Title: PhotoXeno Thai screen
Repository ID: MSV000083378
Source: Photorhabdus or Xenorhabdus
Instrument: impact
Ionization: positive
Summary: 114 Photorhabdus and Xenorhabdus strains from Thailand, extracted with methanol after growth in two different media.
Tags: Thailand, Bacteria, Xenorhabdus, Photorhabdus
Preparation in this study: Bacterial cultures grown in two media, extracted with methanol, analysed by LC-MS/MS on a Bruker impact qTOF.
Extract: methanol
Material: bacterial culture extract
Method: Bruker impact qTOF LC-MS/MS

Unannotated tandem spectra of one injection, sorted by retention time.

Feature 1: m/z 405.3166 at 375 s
peaks <- data.frame(mzs = c(114.0903, 142.0856, 185.1647, 199.1805, 213.1596, 227.1755, 326.2436, 340.2592, 357.2972, 405.3203),
  intensities = c(62, 100, 16, 21, 19, 29, 36, 57, 18, 18))

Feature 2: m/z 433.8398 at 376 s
peaks <- data.frame(mzs = c(142.0856, 202.1913, 220.1677, 276.7097, 277.2113, 326.2437, 333.2517, 333.7534, 389.7938, 390.2957),
  intensities = c(32, 41, 43, 73, 24, 67, 100, 39, 55, 26))

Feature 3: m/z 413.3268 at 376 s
peaks <- data.frame(mzs = c(100.1110, 114.0904, 128.1063, 142.0857, 156.1015, 185.1649, 213.1597, 227.1756, 340.2596, 354.2753),
  intensities = c(100, 18, 22, 34, 29, 11, 11, 15, 32, 13))

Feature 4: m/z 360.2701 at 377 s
peaks <- data.frame(mzs = c(129.1015, 149.0737, 152.0701, 156.1010, 233.1313, 234.1352, 281.1860, 345.1846, 346.1881, 360.2747),
  intensities = c(20, 35, 18, 56, 100, 18, 11, 47, 10, 20))

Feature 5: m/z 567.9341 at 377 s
peaks <- data.frame(mzs = c(129.1017, 257.1957, 326.2453, 338.3051, 385.2920, 385.7934, 559.4286, 560.9268, 561.9377, 567.9390),
  intensities = c(8, 4, 3, 3, 5, 2, 2, 2, 2, 100))

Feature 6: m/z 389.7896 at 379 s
peaks <- data.frame(mzs = c(100.1110, 142.0857, 210.1488, 216.2070, 227.1754, 283.7175, 284.2191, 326.2437, 347.2674, 347.7700),
  intensities = c(100, 22, 28, 40, 72, 87, 31, 61, 56, 24))

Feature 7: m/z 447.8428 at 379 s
peaks <- data.frame(mzs = c(114.0903, 142.0857, 185.1647, 213.1597, 312.2285, 326.2435, 327.2471, 340.2596, 439.3276, 447.8469),
  intensities = c(28, 56, 24, 33, 7, 100, 16, 9, 11, 7))

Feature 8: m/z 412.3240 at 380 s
peaks <- data.frame(mzs = c(100.1109, 114.0905, 128.1063, 142.0858, 156.1015, 185.1647, 213.1597, 326.2440, 340.2594, 412.3286),
  intensities = c(100, 23, 36, 41, 46, 20, 21, 16, 44, 19))

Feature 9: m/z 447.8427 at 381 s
peaks <- data.frame(mzs = c(114.0905, 142.0858, 185.1650, 213.1596, 227.1759, 312.2279, 326.2437, 327.2470, 340.2596, 439.3280),
  intensities = c(31, 62, 23, 38, 9, 17, 100, 17, 12, 11))

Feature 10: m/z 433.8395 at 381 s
peaks <- data.frame(mzs = c(142.0858, 202.1913, 220.1675, 276.7098, 326.2440, 333.2520, 333.7538, 340.2593, 389.7943, 390.2958),
  intensities = c(62, 44, 44, 81, 92, 90, 35, 47, 100, 44))

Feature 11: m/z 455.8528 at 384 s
peaks <- data.frame(mzs = c(100.1108, 114.0904, 142.0857, 185.1647, 213.1596, 227.1757, 326.2436, 327.2465, 340.2592, 341.2623),
  intensities = c(89, 31, 59, 32, 52, 19, 100, 19, 94, 19))

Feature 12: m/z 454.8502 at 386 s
peaks <- data.frame(mzs = c(100.1110, 114.0904, 142.0856, 185.1648, 213.1598, 227.1756, 255.1703, 326.2438, 327.2470, 340.2594),
  intensities = c(25, 33, 70, 25, 40, 18, 13, 100, 17, 57))

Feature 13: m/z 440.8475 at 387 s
peaks <- data.frame(mzs = c(142.0855, 202.1911, 220.1673, 227.1752, 276.7095, 283.7173, 326.2436, 340.2594, 340.7609, 396.8013),
  intensities = c(25, 33, 21, 23, 22, 36, 33, 100, 28, 42))

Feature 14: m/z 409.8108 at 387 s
peaks <- data.frame(mzs = c(100.1109, 114.0904, 128.1062, 142.0856, 156.1013, 185.1646, 213.1595, 227.1754, 326.2436, 340.2589),
  intensities = c(100, 56, 35, 91, 49, 27, 29, 26, 45, 55))

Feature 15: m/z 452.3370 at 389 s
peaks <- data.frame(mzs = c(114.0902, 142.0855, 185.1646, 213.1595, 227.1752, 255.1702, 326.2434, 327.2467, 340.2591, 348.7784),
  intensities = c(31, 65, 23, 32, 11, 15, 100, 17, 31, 8))

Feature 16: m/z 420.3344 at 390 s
peaks <- data.frame(mzs = c(100.1109, 128.1062, 142.0856, 156.1013, 185.1644, 213.1594, 227.1757, 340.2590, 354.2746, 371.3125),
  intensities = c(100, 32, 10, 41, 9, 9, 12, 25, 19, 8))

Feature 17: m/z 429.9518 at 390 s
peaks <- data.frame(mzs = c(142.0856, 326.2430, 333.2519, 340.2600, 374.2896, 378.2900, 378.9590, 389.7935, 427.3029, 428.2958),
  intensities = c(36, 66, 47, 37, 40, 100, 37, 47, 44, 41))

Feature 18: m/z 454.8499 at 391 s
peaks <- data.frame(mzs = c(100.1109, 114.0903, 142.0855, 185.1645, 213.1595, 255.1702, 326.2434, 327.2466, 340.2590, 454.8541),
  intensities = c(14, 29, 61, 21, 33, 13, 100, 17, 33, 10))

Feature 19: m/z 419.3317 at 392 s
peaks <- data.frame(mzs = c(100.1108, 128.1062, 142.0856, 156.1013, 185.1646, 213.1593, 227.1755, 340.2592, 354.2750, 419.3364),
  intensities = c(100, 32, 14, 41, 10, 9, 10, 28, 18, 12))

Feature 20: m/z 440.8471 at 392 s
peaks <- data.frame(mzs = c(142.0856, 202.1910, 220.1675, 276.7095, 283.7175, 326.2434, 333.2518, 340.2593, 396.8016, 397.3034),
  intensities = c(35, 31, 32, 45, 35, 55, 41, 100, 68, 30))

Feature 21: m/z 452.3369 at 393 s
peaks <- data.frame(mzs = c(100.1110, 114.0904, 142.0856, 185.1646, 213.1595, 227.1752, 255.1703, 326.2435, 327.2466, 340.2592),
  intensities = c(18, 31, 63, 22, 33, 12, 12, 100, 16, 35))

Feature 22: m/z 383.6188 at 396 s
peaks <- data.frame(mzs = c(129.1014, 205.1002, 220.0887, 257.1978, 281.1159, 283.7173, 340.2589, 379.9558, 380.2541, 380.2882),
  intensities = c(100, 25, 58, 27, 29, 21, 24, 21, 27, 21))

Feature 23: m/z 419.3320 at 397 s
peaks <- data.frame(mzs = c(100.1109, 114.0905, 128.1063, 142.0858, 156.1014, 199.1805, 227.1754, 340.2592, 354.2751, 419.3366),
  intensities = c(100, 24, 42, 38, 59, 24, 27, 45, 28, 18))

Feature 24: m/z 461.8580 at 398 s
peaks <- data.frame(mzs = c(100.1110, 114.0905, 142.0856, 156.1015, 185.1648, 213.1596, 326.2435, 327.2469, 340.2591, 354.2750),
  intensities = c(57, 38, 82, 17, 30, 44, 100, 17, 61, 17))

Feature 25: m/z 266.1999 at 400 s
peaks <- data.frame(mzs = c(95.0848, 101.1050, 109.0993, 128.1057, 129.1012, 147.1124, 192.0915, 220.0884, 242.1834, 257.1960),
  intensities = c(38, 24, 25, 14, 100, 20, 13, 26, 17, 16))

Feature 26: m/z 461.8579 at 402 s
peaks <- data.frame(mzs = c(100.1109, 114.0905, 142.0856, 156.1013, 185.1648, 213.1596, 227.1753, 326.2435, 327.2467, 340.2592),
  intensities = c(43, 30, 71, 15, 23, 35, 16, 100, 17, 60))

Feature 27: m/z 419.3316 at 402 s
peaks <- data.frame(mzs = c(100.1109, 114.0905, 128.1062, 142.0856, 156.1015, 199.1806, 227.1755, 340.2585, 354.2747, 419.3361),
  intensities = c(100, 47, 48, 81, 70, 37, 43, 64, 47, 30))

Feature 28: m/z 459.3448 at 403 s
peaks <- data.frame(mzs = c(100.1108, 114.0903, 142.0855, 185.1645, 213.1594, 227.1752, 326.2434, 327.2468, 340.2591, 354.2748),
  intensities = c(46, 35, 77, 25, 39, 18, 100, 17, 61, 15))

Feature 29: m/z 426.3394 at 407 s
peaks <- data.frame(mzs = c(100.1110, 128.1063, 129.1018, 142.0859, 156.1014, 199.1807, 227.1761, 340.2589, 354.2751, 426.3450),
  intensities = c(100, 38, 13, 8, 43, 10, 11, 21, 23, 18))

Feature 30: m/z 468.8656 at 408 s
peaks <- data.frame(mzs = c(100.1110, 114.0904, 142.0856, 156.1014, 185.1646, 213.1594, 227.1752, 326.2436, 340.2590, 354.2749),
  intensities = c(100, 22, 53, 31, 23, 31, 20, 35, 90, 30))

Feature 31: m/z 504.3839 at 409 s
peaks <- data.frame(mzs = c(100.1104, 114.0902, 142.0855, 185.1644, 213.1595, 326.2436, 327.2471, 340.2592, 439.3266, 504.3876),
  intensities = c(7, 11, 28, 13, 25, 100, 17, 10, 15, 11))

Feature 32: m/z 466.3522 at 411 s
peaks <- data.frame(mzs = c(100.1109, 114.0903, 128.1061, 142.0856, 156.1013, 185.1647, 213.1593, 326.2435, 340.2591, 354.2752),
  intensities = c(100, 33, 24, 71, 44, 27, 38, 71, 99, 34))

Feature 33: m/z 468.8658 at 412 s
peaks <- data.frame(mzs = c(100.1110, 114.0905, 142.0858, 156.1012, 185.1646, 213.1597, 227.1755, 326.2434, 340.2592, 354.2751),
  intensities = c(87, 31, 65, 34, 25, 32, 23, 76, 100, 29))

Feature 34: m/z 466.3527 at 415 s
peaks <- data.frame(mzs = c(100.1109, 114.0904, 142.0856, 156.1013, 185.1649, 213.1597, 227.1750, 326.2436, 340.2595, 354.2754),
  intensities = c(86, 37, 74, 30, 23, 34, 26, 68, 100, 25))

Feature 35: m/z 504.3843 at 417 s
peaks <- data.frame(mzs = c(114.0904, 142.0859, 185.1652, 213.1598, 312.2278, 326.2439, 327.2469, 340.2598, 439.3285, 453.3431),
  intensities = c(13, 28, 15, 24, 12, 100, 15, 24, 15, 14))

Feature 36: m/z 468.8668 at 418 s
peaks <- data.frame(mzs = c(100.1108, 114.0902, 142.0857, 156.1017, 213.1597, 227.1754, 326.2437, 340.2592, 354.2750, 468.8707),
  intensities = c(82, 34, 65, 23, 30, 31, 74, 100, 28, 19))

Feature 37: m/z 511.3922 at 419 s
peaks <- data.frame(mzs = c(100.1111, 142.0857, 185.1645, 213.1600, 227.1757, 326.2443, 327.2467, 340.2598, 439.3272, 453.3432),
  intensities = c(18, 26, 15, 26, 10, 100, 17, 40, 14, 14))

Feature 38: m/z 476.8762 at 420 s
peaks <- data.frame(mzs = c(100.1110, 128.1065, 142.0858, 156.1014, 185.1646, 213.1597, 227.1754, 326.2441, 340.2596, 354.2752),
  intensities = c(100, 23, 30, 46, 17, 19, 14, 24, 68, 24))

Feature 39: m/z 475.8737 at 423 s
peaks <- data.frame(mzs = c(100.1110, 114.0905, 128.1062, 142.0855, 156.1014, 227.1754, 326.2440, 340.2596, 354.2751, 475.8780),
  intensities = c(100, 18, 20, 39, 40, 21, 19, 95, 34, 17))

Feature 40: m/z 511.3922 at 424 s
peaks <- data.frame(mzs = c(100.1109, 114.0904, 142.0857, 185.1644, 213.1599, 326.2437, 327.2468, 340.2592, 439.3276, 453.3426),
  intensities = c(19, 12, 27, 15, 27, 100, 17, 32, 10, 12))

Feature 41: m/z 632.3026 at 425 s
peaks <- data.frame(mzs = c(116.0704, 120.0801, 121.0826, 162.0913, 213.1234, 214.1263, 231.1129, 273.1238, 274.1283, 420.1909),
  intensities = c(10, 40, 4, 3, 100, 12, 6, 30, 4, 4))

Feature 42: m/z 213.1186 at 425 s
peaks <- data.frame(mzs = c(98.0586, 99.0618, 114.0909, 123.0541, 138.1283, 153.0677, 154.0723, 183.1506, 191.0867, 211.1450),
  intensities = c(100, 24, 65, 21, 33, 16, 33, 26, 15, 60))

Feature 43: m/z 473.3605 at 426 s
peaks <- data.frame(mzs = c(100.1110, 114.0905, 142.0858, 156.1014, 213.1595, 227.1757, 326.2438, 340.2595, 341.2630, 354.2748),
  intensities = c(100, 22, 49, 37, 21, 21, 28, 85, 18, 41))

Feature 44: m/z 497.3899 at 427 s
peaks <- data.frame(mzs = c(100.1108, 142.0863, 202.1914, 227.1754, 255.1705, 326.2439, 340.2596, 396.8026, 397.3043, 453.3442),
  intensities = c(39, 34, 31, 35, 26, 74, 53, 100, 49, 73))

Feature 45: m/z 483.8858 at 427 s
peaks <- data.frame(mzs = c(100.1110, 114.0906, 128.1063, 129.1016, 142.0853, 156.1015, 227.1767, 234.1840, 340.2584, 354.2757),
  intensities = c(100, 22, 32, 33, 19, 44, 15, 11, 24, 36))

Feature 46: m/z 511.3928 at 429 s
peaks <- data.frame(mzs = c(114.0907, 142.0858, 185.1647, 213.1596, 227.1755, 326.2439, 327.2469, 340.2592, 439.3276, 453.3431),
  intensities = c(10, 24, 10, 22, 6, 100, 17, 15, 12, 12))

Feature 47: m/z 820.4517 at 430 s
peaks <- data.frame(mzs = c(120.0799, 217.1337, 231.1127, 245.1291, 249.1235, 328.2237, 378.1809, 425.2757, 426.2793, 820.4563),
  intensities = c(35, 13, 16, 12, 11, 18, 13, 100, 27, 38))

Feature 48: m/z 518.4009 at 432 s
peaks <- data.frame(mzs = c(100.1110, 142.0858, 156.1015, 213.1598, 227.1754, 326.2436, 327.2470, 340.2592, 341.2629, 453.3431),
  intensities = c(43, 33, 16, 33, 15, 100, 20, 65, 16, 18))

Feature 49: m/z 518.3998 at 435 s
peaks <- data.frame(mzs = c(100.1110, 114.0906, 142.0855, 185.1651, 213.1599, 326.2438, 327.2466, 340.2589, 341.2621, 453.3440),
  intensities = c(63, 18, 43, 19, 33, 100, 19, 88, 18, 16))

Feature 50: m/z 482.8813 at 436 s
peaks <- data.frame(mzs = c(100.1111, 114.0904, 128.1063, 142.0857, 156.1012, 227.1756, 340.2595, 354.2760, 355.2782, 482.8858),
  intensities = c(100, 12, 18, 25, 44, 20, 70, 53, 12, 15))

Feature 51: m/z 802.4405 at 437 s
peaks <- data.frame(mzs = c(120.0798, 211.1440, 217.1330, 231.1127, 245.1279, 328.2227, 378.1808, 425.2752, 426.2783, 802.4456),
  intensities = c(27, 11, 7, 14, 9, 21, 7, 100, 20, 34))

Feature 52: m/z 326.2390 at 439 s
peaks <- data.frame(mzs = c(100.0745, 109.0987, 114.0901, 115.0876, 129.1019, 142.0859, 152.9462, 185.1644, 186.1672, 213.1586),
  intensities = c(39, 6, 27, 6, 31, 8, 7, 100, 9, 35))

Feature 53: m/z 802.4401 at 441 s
peaks <- data.frame(mzs = c(120.0798, 211.1439, 231.1125, 245.1282, 308.1966, 328.2227, 425.2751, 426.2784, 774.4509, 802.4449),
  intensities = c(21, 12, 11, 9, 9, 23, 100, 24, 11, 64))

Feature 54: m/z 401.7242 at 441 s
peaks <- data.frame(mzs = c(120.0798, 121.0833, 183.1492, 211.1439, 231.1125, 231.1707, 328.2230, 329.2254, 339.2051, 378.1810),
  intensities = c(100, 9, 14, 14, 28, 8, 26, 5, 5, 19))

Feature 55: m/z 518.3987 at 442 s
peaks <- data.frame(mzs = c(114.0903, 142.0858, 185.1647, 213.1595, 227.1762, 326.2439, 327.2465, 340.2594, 420.7022, 453.3418),
  intensities = c(15, 28, 15, 20, 12, 100, 19, 51, 13, 15))

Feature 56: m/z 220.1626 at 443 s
peaks <- data.frame(mzs = c(98.0935, 111.0412, 131.0707, 132.9390, 135.0438, 189.0688, 191.0231, 191.0848, 192.0913, 204.0951),
  intensities = c(10, 10, 12, 13, 11, 10, 12, 100, 64, 9))

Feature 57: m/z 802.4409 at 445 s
peaks <- data.frame(mzs = c(120.0799, 211.1439, 231.1128, 245.1284, 328.2227, 425.2752, 426.2787, 572.3436, 774.4513, 802.4456),
  intensities = c(20, 11, 10, 10, 21, 100, 22, 8, 8, 79))

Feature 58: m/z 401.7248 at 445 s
peaks <- data.frame(mzs = c(120.0797, 121.0829, 130.0644, 183.1487, 211.1437, 231.1135, 328.2235, 329.2254, 339.2054, 378.1809),
  intensities = c(100, 8, 17, 16, 14, 22, 30, 7, 7, 23))

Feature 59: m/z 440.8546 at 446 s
peaks <- data.frame(mzs = c(173.1282, 201.1227, 245.1854, 369.3294, 389.3044, 406.6968, 414.3356, 422.8488, 423.3499, 440.8592),
  intensities = c(16, 18, 24, 17, 20, 61, 27, 100, 43, 56))

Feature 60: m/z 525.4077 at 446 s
peaks <- data.frame(mzs = c(100.1109, 114.0905, 142.0853, 185.1643, 213.1591, 326.2434, 340.2590, 341.2620, 354.2750, 467.3586),
  intensities = c(76, 13, 35, 12, 26, 39, 100, 22, 19, 14))

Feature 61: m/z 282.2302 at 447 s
peaks <- data.frame(mzs = c(114.0901, 129.1019, 142.0851, 192.0932, 193.0975, 205.1008, 220.0883, 221.0910, 235.1113, 263.1076),
  intensities = c(7, 8, 6, 9, 6, 17, 100, 20, 16, 9))

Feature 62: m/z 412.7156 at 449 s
peaks <- data.frame(mzs = c(100.1116, 130.0648, 132.1020, 220.1682, 313.1250, 326.1336, 326.2435, 335.1385, 391.6826, 401.3290),
  intensities = c(17, 100, 19, 21, 28, 17, 27, 86, 19, 21))

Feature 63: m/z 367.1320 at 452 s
peaks <- data.frame(mzs = c(100.1110, 114.0899, 118.0646, 129.1020, 157.0756, 195.0627, 281.0995, 282.1025, 340.2587, 367.1364),
  intensities = c(10, 6, 4, 6, 5, 34, 42, 6, 4, 100))

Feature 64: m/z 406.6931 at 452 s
peaks <- data.frame(mzs = c(129.1026, 130.0645, 220.1661, 221.1713, 277.2105, 326.2435, 350.1555, 397.6929, 401.3264, 406.6976),
  intensities = c(17, 13, 13, 12, 10, 21, 43, 11, 19, 100))

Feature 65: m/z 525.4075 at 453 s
peaks <- data.frame(mzs = c(100.1109, 114.0906, 142.0856, 213.1595, 227.1756, 326.2435, 340.2590, 341.2624, 354.2747, 467.3594),
  intensities = c(49, 18, 40, 22, 22, 73, 100, 20, 25, 22))

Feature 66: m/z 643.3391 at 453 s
peaks <- data.frame(mzs = c(142.0856, 185.1288, 196.1331, 213.1590, 298.2123, 299.2150, 312.2271, 411.2962, 412.2988, 524.3782),
  intensities = c(7, 19, 22, 7, 100, 16, 17, 57, 11, 13))

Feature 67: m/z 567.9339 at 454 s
peaks <- data.frame(mzs = c(100.1110, 142.0854, 185.1635, 213.1597, 227.1750, 326.2440, 327.2454, 340.2593, 439.3287, 453.3437),
  intensities = c(18, 30, 11, 20, 12, 100, 18, 58, 12, 21))

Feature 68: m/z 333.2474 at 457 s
peaks <- data.frame(mzs = c(105.0692, 129.1015, 150.1288, 185.1648, 199.1624, 213.1598, 269.7028, 312.2281, 326.2434, 327.2477),
  intensities = c(19, 18, 17, 48, 64, 100, 18, 31, 73, 27))

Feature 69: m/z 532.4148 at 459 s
peaks <- data.frame(mzs = c(100.1111, 142.0855, 213.1595, 227.1751, 245.1853, 267.1704, 326.2444, 340.2593, 341.2617, 354.2753),
  intensities = c(100, 40, 23, 20, 25, 24, 31, 85, 21, 53))

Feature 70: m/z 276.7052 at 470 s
peaks <- data.frame(mzs = c(114.0899, 129.1011, 142.0862, 150.1297, 185.1649, 192.0934, 196.1335, 205.1014, 213.1595, 220.0881),
  intensities = c(54, 17, 15, 100, 49, 32, 30, 18, 50, 96))

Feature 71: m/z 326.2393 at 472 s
peaks <- data.frame(mzs = c(100.0746, 114.0899, 128.0694, 129.1012, 152.9451, 171.1484, 185.1643, 186.1681, 196.1341, 213.1593),
  intensities = c(41, 34, 7, 10, 5, 5, 100, 12, 9, 27))

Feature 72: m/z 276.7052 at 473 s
peaks <- data.frame(mzs = c(114.0903, 150.1290, 185.1645, 192.0936, 196.1330, 203.0852, 205.1008, 213.1594, 220.0879, 235.1110),
  intensities = c(40, 100, 54, 33, 25, 13, 18, 46, 87, 17))

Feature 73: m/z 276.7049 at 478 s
peaks <- data.frame(mzs = c(114.0913, 129.1014, 150.1292, 185.1652, 192.0936, 203.0850, 205.1012, 213.1598, 220.0882, 235.1110),
  intensities = c(10, 7, 25, 12, 27, 14, 13, 10, 100, 14))

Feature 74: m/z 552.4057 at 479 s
peaks <- data.frame(mzs = c(142.0858, 196.1328, 213.1595, 326.2434, 401.1784, 401.6788, 439.3255, 450.7130, 451.2129, 552.4116),
  intensities = c(20, 75, 41, 100, 36, 28, 33, 85, 47, 37))

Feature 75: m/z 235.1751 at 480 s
peaks <- data.frame(mzs = c(103.0528, 105.0684, 109.0122, 147.0362, 164.9971, 165.0139, 176.9995, 195.0280, 203.0790, 225.0962),
  intensities = c(31, 100, 18, 20, 21, 18, 18, 36, 29, 23))

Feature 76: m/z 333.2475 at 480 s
peaks <- data.frame(mzs = c(114.0903, 150.1289, 185.1648, 196.1329, 213.1593, 220.1668, 226.1114, 235.1802, 276.7096, 326.2435),
  intensities = c(19, 26, 21, 29, 24, 72, 44, 27, 18, 100))

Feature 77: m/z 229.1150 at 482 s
peaks <- data.frame(mzs = c(97.9656, 124.9901, 131.0169, 132.0496, 141.0554, 142.9995, 154.0283, 159.0107, 172.0390, 189.0212),
  intensities = c(29, 100, 48, 72, 33, 37, 39, 37, 28, 29))

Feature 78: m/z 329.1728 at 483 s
peaks <- data.frame(mzs = c(123.0459, 132.0513, 185.1655, 189.0861, 213.1600, 220.1682, 226.1115, 235.1171, 245.0847, 326.2434),
  intensities = c(4, 5, 5, 6, 6, 4, 100, 12, 7, 11))

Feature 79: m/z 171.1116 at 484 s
peaks <- data.frame(mzs = c(115.0541, 127.0535, 128.0612, 129.0676, 130.0640, 141.0690, 142.0760, 143.0841, 155.0609, 156.0931),
  intensities = c(20, 12, 100, 32, 5, 57, 40, 20, 20, 7))

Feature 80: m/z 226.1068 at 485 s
peaks <- data.frame(mzs = c(123.0454, 124.9906, 132.0508, 133.0639, 141.0560, 149.0229, 150.0258, 159.0123, 168.1369, 183.0762),
  intensities = c(33, 29, 44, 29, 45, 100, 23, 28, 27, 28))

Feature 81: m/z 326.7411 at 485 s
peaks <- data.frame(mzs = c(114.0906, 123.0452, 132.0507, 141.0558, 150.1292, 183.0749, 185.1644, 213.1602, 226.1111, 235.1175),
  intensities = c(45, 22, 37, 31, 46, 27, 38, 36, 100, 40))

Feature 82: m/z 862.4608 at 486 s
peaks <- data.frame(mzs = c(120.0799, 211.1437, 273.1232, 291.1338, 308.1968, 328.2229, 420.1915, 425.2751, 426.2785, 438.2020),
  intensities = c(17, 5, 12, 13, 7, 12, 8, 100, 22, 9))

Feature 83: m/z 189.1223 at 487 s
peaks <- data.frame(mzs = c(103.0536, 105.0672, 107.0480, 117.0681, 128.0618, 129.0681, 133.0656, 135.0428, 143.0840, 164.1073),
  intensities = c(33, 37, 36, 33, 100, 44, 46, 25, 39, 29))

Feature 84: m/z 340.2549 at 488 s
peaks <- data.frame(mzs = c(100.1108, 105.0687, 114.0907, 157.1369, 185.1646, 210.1483, 213.1598, 227.1752, 235.1800, 340.2592),
  intensities = c(100, 8, 10, 12, 14, 11, 13, 7, 6, 23))

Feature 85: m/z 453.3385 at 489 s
peaks <- data.frame(mzs = c(100.1110, 196.1329, 210.1486, 213.1587, 340.2587, 378.1751, 401.1777, 401.6788, 450.7131, 453.3439),
  intensities = c(100, 14, 41, 18, 50, 16, 31, 14, 21, 21))

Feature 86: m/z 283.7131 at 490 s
peaks <- data.frame(mzs = c(100.1109, 157.1371, 185.1651, 192.0937, 193.0987, 203.0848, 205.1009, 220.0884, 221.0921, 235.1119),
  intensities = c(36, 23, 12, 32, 9, 17, 22, 100, 26, 18))

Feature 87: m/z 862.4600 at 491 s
peaks <- data.frame(mzs = c(120.0799, 273.1234, 291.1338, 308.1965, 328.2228, 420.1917, 425.2752, 426.2787, 438.2021, 673.3900),
  intensities = c(17, 12, 14, 7, 11, 8, 100, 23, 9, 6))

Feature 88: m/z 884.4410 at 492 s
peaks <- data.frame(mzs = c(425.2753, 426.2784, 447.2578, 594.3273, 672.2994, 785.3802, 786.3842, 787.3857, 840.4224, 884.4454),
  intensities = c(9, 3, 3, 1, 1, 12, 5, 1, 1, 100))

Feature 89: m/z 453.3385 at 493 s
peaks <- data.frame(mzs = c(196.1323, 210.1482, 227.1744, 326.2433, 340.2580, 378.1772, 401.1786, 401.6810, 450.7135, 453.3450),
  intensities = c(54, 100, 35, 58, 54, 32, 80, 37, 56, 47))

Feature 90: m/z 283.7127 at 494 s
peaks <- data.frame(mzs = c(100.1108, 150.1288, 185.1642, 192.0930, 203.0859, 205.1001, 213.1601, 220.0879, 221.0921, 235.1118),
  intensities = c(38, 15, 9, 33, 13, 19, 9, 100, 21, 16))

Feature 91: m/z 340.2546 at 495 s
peaks <- data.frame(mzs = c(100.1110, 105.0691, 114.0905, 150.1289, 185.1646, 196.1326, 210.1484, 213.1593, 326.2436, 340.2579),
  intensities = c(100, 12, 29, 22, 25, 17, 12, 17, 33, 9))

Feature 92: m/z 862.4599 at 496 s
peaks <- data.frame(mzs = c(120.0800, 273.1230, 291.1336, 328.2226, 420.1918, 425.2750, 426.2781, 594.3245, 767.3700, 768.3739),
  intensities = c(14, 14, 7, 10, 7, 100, 22, 11, 29, 10))

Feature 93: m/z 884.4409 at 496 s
peaks <- data.frame(mzs = c(326.2451, 425.2758, 426.2798, 447.2569, 616.3044, 783.3403, 785.3828, 786.3823, 882.4094, 884.4445),
  intensities = c(5, 32, 7, 5, 6, 6, 11, 6, 54, 100))

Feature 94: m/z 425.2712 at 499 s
peaks <- data.frame(mzs = c(120.0799, 121.0832, 162.0912, 183.1488, 203.1178, 211.1442, 231.1126, 273.1231, 328.2230, 425.2754),
  intensities = c(100, 8, 17, 10, 6, 7, 8, 15, 7, 10))

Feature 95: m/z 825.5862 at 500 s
peaks <- data.frame(mzs = c(142.0854, 196.1327, 213.1598, 326.2437, 327.2465, 439.3279, 440.3308, 552.4113, 553.4144, 665.4935),
  intensities = c(7, 18, 15, 100, 20, 51, 13, 24, 8, 8))

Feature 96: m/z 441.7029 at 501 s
peaks <- data.frame(mzs = c(335.1403, 336.1327, 369.1705, 369.6716, 383.1679, 392.1731, 392.6753, 393.1762, 432.7030, 441.7076),
  intensities = c(5, 12, 22, 12, 5, 75, 34, 7, 3, 100))

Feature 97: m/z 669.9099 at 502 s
peaks <- data.frame(mzs = c(187.1075, 253.1543, 271.1645, 326.2430, 329.1821, 342.2374, 370.2333, 384.2485, 439.3276, 469.3017),
  intensities = c(30, 55, 32, 100, 68, 26, 83, 20, 54, 47))

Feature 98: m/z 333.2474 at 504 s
peaks <- data.frame(mzs = c(114.0904, 142.0857, 150.1291, 185.1650, 196.1331, 213.1595, 220.1675, 276.7097, 326.2436, 327.2477),
  intensities = c(30, 31, 33, 19, 30, 30, 86, 42, 100, 18))

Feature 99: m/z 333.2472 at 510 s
peaks <- data.frame(mzs = c(114.0902, 142.0859, 150.1290, 185.1648, 196.1327, 213.1595, 220.1675, 276.7091, 277.2107, 326.2436),
  intensities = c(42, 28, 40, 18, 31, 30, 100, 43, 19, 97))

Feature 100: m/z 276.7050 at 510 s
peaks <- data.frame(mzs = c(114.0896, 150.1292, 192.0933, 196.1330, 203.0861, 204.0940, 205.1002, 213.1593, 220.0885, 235.1109),
  intensities = c(11, 16, 25, 6, 15, 5, 13, 6, 100, 14))

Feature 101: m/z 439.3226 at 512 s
peaks <- data.frame(mzs = c(100.1110, 114.0898, 120.0797, 142.0862, 196.1332, 213.1590, 220.1673, 276.7088, 326.2437, 439.3275),
  intensities = c(46, 46, 52, 42, 58, 36, 47, 63, 100, 34))

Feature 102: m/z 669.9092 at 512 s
peaks <- data.frame(mzs = c(129.1013, 187.1075, 253.1546, 329.1818, 342.2384, 356.2179, 370.2333, 442.2653, 469.3016, 470.3037),
  intensities = c(30, 42, 24, 85, 39, 29, 98, 29, 100, 26))

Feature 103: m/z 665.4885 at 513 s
peaks <- data.frame(mzs = c(129.1016, 187.1073, 196.1325, 253.1546, 329.1820, 342.2384, 356.2175, 370.2335, 442.2640, 469.3013),
  intensities = c(51, 77, 25, 47, 100, 48, 27, 97, 34, 58))

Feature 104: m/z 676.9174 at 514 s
peaks <- data.frame(mzs = c(187.1075, 267.1700, 285.1805, 329.1818, 356.2539, 370.2336, 384.2489, 385.2511, 442.2660, 483.3170),
  intensities = c(44, 62, 45, 79, 27, 28, 100, 21, 26, 79))

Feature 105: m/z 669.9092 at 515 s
peaks <- data.frame(mzs = c(129.1013, 187.1073, 326.2429, 329.1816, 342.2379, 370.2334, 439.3254, 442.2656, 469.3016, 470.3021),
  intensities = c(24, 43, 60, 81, 41, 100, 33, 24, 83, 25))

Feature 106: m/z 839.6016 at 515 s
peaks <- data.frame(mzs = c(196.1331, 213.1595, 326.2435, 327.2466, 340.2594, 439.3275, 440.3299, 453.3433, 552.4111, 566.4261),
  intensities = c(18, 14, 100, 18, 29, 40, 11, 23, 12, 14))

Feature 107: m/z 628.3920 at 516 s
peaks <- data.frame(mzs = c(232.1290, 267.1705, 285.1813, 298.1758, 345.2124, 356.2523, 370.2323, 384.2495, 385.2542, 483.3170),
  intensities = c(83, 77, 34, 25, 31, 29, 28, 100, 23, 74))

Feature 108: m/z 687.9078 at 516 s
peaks <- data.frame(mzs = c(187.1077, 201.1232, 267.1701, 285.1808, 340.2594, 343.1976, 356.2542, 384.2491, 483.3171, 687.9114),
  intensities = c(40, 24, 68, 43, 28, 30, 23, 100, 57, 75))

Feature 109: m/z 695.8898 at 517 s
peaks <- data.frame(mzs = c(201.1229, 267.1703, 326.2441, 340.2587, 384.2485, 453.3450, 483.3168, 580.4465, 673.8857, 695.8964),
  intensities = c(7, 9, 12, 12, 9, 6, 5, 3, 5, 100))

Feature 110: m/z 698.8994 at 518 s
peaks <- data.frame(mzs = c(326.2434, 340.2584, 453.3426, 467.3601, 580.4445, 695.8969, 696.3984, 696.9006, 697.3993, 698.9051),
  intensities = c(33, 37, 26, 9, 11, 90, 69, 31, 9, 100))

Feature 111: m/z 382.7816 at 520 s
peaks <- data.frame(mzs = c(114.0903, 142.0858, 185.1647, 213.1590, 220.1669, 276.7096, 277.2103, 326.2437, 327.2472, 382.7859),
  intensities = c(19, 36, 18, 30, 51, 86, 26, 100, 23, 13))

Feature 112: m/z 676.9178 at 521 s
peaks <- data.frame(mzs = c(187.1075, 267.1701, 285.1805, 326.2439, 329.1819, 370.2340, 384.2485, 442.2657, 483.3174, 596.4010),
  intensities = c(44, 60, 38, 31, 79, 37, 100, 23, 77, 23))

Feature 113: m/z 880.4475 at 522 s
peaks <- data.frame(mzs = c(142.0857, 196.1331, 213.1598, 326.2437, 327.2476, 340.2582, 439.3268, 552.4112, 781.3856, 880.4509),
  intensities = c(7, 16, 12, 100, 7, 5, 44, 38, 6, 50))

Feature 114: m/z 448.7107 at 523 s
peaks <- data.frame(mzs = c(142.0855, 213.1602, 283.7172, 326.2440, 340.2598, 340.7612, 399.1805, 411.7951, 412.2948, 448.7147),
  intensities = c(36, 60, 62, 56, 100, 35, 65, 93, 31, 99))

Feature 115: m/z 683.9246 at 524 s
peaks <- data.frame(mzs = c(187.1083, 281.1861, 326.2431, 340.2585, 343.1982, 370.2339, 384.2486, 398.2643, 483.3183, 497.3333),
  intensities = c(72, 62, 79, 100, 68, 59, 90, 85, 90, 58))

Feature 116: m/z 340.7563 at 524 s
peaks <- data.frame(mzs = c(100.1109, 114.0902, 142.0857, 150.1290, 185.1652, 196.1326, 210.1488, 213.1600, 227.1762, 326.2441),
  intensities = c(100, 52, 26, 24, 16, 17, 14, 21, 12, 31))

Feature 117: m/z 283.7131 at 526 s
peaks <- data.frame(mzs = c(100.1107, 114.0900, 190.0797, 192.0930, 203.0850, 204.0920, 205.1010, 220.0882, 221.0923, 235.1119),
  intensities = c(11, 5, 6, 30, 15, 7, 18, 100, 13, 16))

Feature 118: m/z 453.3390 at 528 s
peaks <- data.frame(mzs = c(100.1109, 114.0901, 142.0851, 185.1651, 196.1336, 213.1596, 220.1677, 227.1756, 326.2438, 340.2595),
  intensities = c(100, 30, 38, 34, 28, 34, 35, 55, 47, 85))
